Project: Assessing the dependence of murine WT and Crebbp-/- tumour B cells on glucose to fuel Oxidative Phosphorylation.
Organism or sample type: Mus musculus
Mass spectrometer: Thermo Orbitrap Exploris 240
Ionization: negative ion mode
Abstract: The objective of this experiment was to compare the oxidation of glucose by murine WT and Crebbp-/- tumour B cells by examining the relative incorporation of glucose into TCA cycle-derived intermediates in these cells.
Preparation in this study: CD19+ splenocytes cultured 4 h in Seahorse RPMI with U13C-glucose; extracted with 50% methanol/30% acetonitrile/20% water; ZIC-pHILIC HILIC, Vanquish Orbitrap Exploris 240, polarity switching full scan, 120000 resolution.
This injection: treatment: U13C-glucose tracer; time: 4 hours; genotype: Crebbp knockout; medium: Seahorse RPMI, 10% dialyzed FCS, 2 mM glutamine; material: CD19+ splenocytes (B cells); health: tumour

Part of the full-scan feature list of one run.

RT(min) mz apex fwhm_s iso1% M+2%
2.38 135.091 1.2e5 6 - -
2.38 227.165 9.4e4 22 - -
2.38 244.985 4.4e4 29 - -
2.38 95.070 3.8e4 26 - -
2.40 269.249 4.5e5 27 22 -
2.40 213.186 2.3e5 25 - -
2.40 225.186 1.1e5 26 - -
2.40 199.007 1.0e5 7 - -
2.40 240.927 7.3e4 20 - -
2.40 255.230 5.9e4 22 - -
2.40 222.041 5.5e4 19 - -
2.40 298.247 3.9e4 15 - -
2.40 116.035 3.7e4 17 - -
2.41 281.249 6.4e5 32 20 -
2.41 241.217 5.3e5 27 18 -
2.41 175.002 1.2e5 10 - -
2.41 175.124 9.8e4 21 - -
2.41 189.132 9.4e4 24 - -
2.41 301.217 8.1e4 15 - -
2.41 444.199 7.4e4 15 - -
2.41 159.007 6.0e4 7 - -
2.41 267.233 4.9e4 21 - -
2.41 160.015 4.0e4 33 - -
2.41 135.089 3.9e4 14 - -
2.43 94.066 5.6e5 24 - -
2.43 141.092 1.9e5 20 - -
2.43 143.108 1.8e5 23 - -
2.43 177.092 9.1e4 18 - -
2.43 299.202 7.6e4 28 - -
2.43 297.280 7.1e4 26 - -
2.43 82.043 5.6e4 15 - -
2.43 82.961 4.1e4 12 - -
2.43 182.072 3.9e4 37 - -
2.43 195.997 3.9e4 40 - -
2.44 135.971 5.6e5 11 - -
2.44 129.092 2.8e5 18 - -
2.44 185.155 2.6e5 25 - -
2.44 169.123 1.4e5 26 - -
2.44 213.150 1.1e5 23 - -
2.44 203.155 7.3e4 25 - -
